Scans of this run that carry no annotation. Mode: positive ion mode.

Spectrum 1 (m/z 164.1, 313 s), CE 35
102.1 999
146.0 38

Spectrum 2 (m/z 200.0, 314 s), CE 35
159.0 999
74.2 71
176.9 48

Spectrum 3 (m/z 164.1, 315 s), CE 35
102.1 999
103.0 184
107.1 54

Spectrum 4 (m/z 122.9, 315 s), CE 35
114.0 999
82.0 551
81.2 517
95.1 483
102.4 477
98.1 258
96.0 251
100.7 188
73.1 115
67.4 96
86.1 65
68.0 60
77.3 40
79.1 38

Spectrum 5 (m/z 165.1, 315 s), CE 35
103.1 999
102.1 589
147.1 72

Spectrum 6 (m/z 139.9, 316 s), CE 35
95.9 999
112.1 124
99.0 114
122.1 76
121.1 52
111.1 34

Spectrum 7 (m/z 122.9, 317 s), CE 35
101.9 999
114.0 994
81.9 376
88.1 258
81.1 224
93.9 213
109.0 203
95.1 143
98.2 118
104.3 112
96.1 68

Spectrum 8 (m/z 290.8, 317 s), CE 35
206.9 999
123.0 30

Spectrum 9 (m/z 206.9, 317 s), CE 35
122.9 999

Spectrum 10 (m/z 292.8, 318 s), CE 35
208.9 999
206.9 326

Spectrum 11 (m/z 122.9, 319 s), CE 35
95.2 999
113.2 765
73.0 244
114.0 180

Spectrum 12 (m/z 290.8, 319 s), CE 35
206.9 999

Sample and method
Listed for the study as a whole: Physcomitrium patens, blank sample
Mass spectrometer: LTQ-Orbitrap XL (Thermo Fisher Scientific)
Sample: organism: Physcomitrium patens; tissue: gametophore; strain: Gransden
Title: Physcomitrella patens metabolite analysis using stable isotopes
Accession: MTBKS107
